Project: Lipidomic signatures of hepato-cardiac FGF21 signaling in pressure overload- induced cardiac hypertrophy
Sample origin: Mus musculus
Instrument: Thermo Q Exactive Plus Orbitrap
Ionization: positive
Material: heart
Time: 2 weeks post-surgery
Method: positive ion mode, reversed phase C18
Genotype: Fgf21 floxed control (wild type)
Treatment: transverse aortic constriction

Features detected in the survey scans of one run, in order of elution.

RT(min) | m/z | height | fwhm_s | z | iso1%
15.12 | 1437.9780 | 7.5e5 | 9 | 1 | 97
15.12 | 474.3054 | 9.3e4 | 15 | - | -
15.12 | 416.2137 | 8.7e4 | 22 | - | -
15.15 | 1018.7847 | 1.9e6 | 8 | 1 | 78
15.15 | 866.7227 | 1.3e6 | 15 | 1 | 65
15.15 | 790.6913 | 9.9e5 | 12 | - | -
15.15 | 651.5352 | 6.9e5 | 8 | 1 | 50
15.15 | 1399.9632 | 6.8e5 | 8 | 1 | 79
15.15 | 346.2214 | 1.4e5 | 18 | - | -
15.15 | 390.2840 | 1.2e5 | 9 | - | -
15.15 | 392.2633 | 1.1e5 | 9 | - | -
15.15 | 195.1378 | 1.1e5 | 199 | - | -
15.15 | 376.2685 | 1.1e5 | 21 | - | -
15.15 | 300.2008 | 1.0e5 | 12 | - | -
15.15 | 502.3729 | 8.7e4 | 10 | - | -
15.19 | 1416.9882 | 9.8e5 | 8 | 1 | 88
15.19 | 547.4714 | 8.3e5 | 8 | - | -
15.19 | 930.7543 | 4.0e5 | 19 | 1 | 68
15.19 | 290.1591 | 1.6e5 | 60 | - | -
15.19 | 219.1373 | 9.6e4 | 13 | - | -
15.19 | 165.0907 | 9.2e4 | 20 | - | -
15.19 | 193.1219 | 7.8e4 | 20 | - | -
15.22 | 1474.9745 | 1.8e6 | 10 | - | -
15.22 | 893.7208 | 1.7e6 | 10 | - | -
15.22 | 840.7068 | 1.5e6 | 6 | 1 | 64
15.22 | 1078.8757 | 5.8e5 | 12 | 1 | 81
15.22 | 339.2884 | 5.7e5 | 10 | - | -
15.22 | 959.7847 | 5.6e5 | 25 | 1 | 74
15.22 | 990.8377 | 4.5e5 | 10 | - | -
15.22 | 619.5289 | 4.3e5 | 19 | - | -
15.22 | 1050.8458 | 3.8e5 | 21 | - | -
15.22 | 183.1014 | 1.3e5 | 142 | - | -
15.22 | 336.2005 | 1.2e5 | 42 | - | -
15.22 | 348.3251 | 1.1e5 | 39 | - | -
15.22 | 485.3867 | 8.5e4 | 20 | - | -
15.25 | 1036.8311 | 1.8e6 | 10 | 1 | 83
15.25 | 1064.8624 | 1.7e6 | 6 | 1 | 63
15.25 | 854.7225 | 9.6e5 | 8 | - | -
15.25 | 884.7693 | 9.5e5 | 8 | - | -
15.25 | 880.7377 | 4.8e5 | 12 | 1 | 55
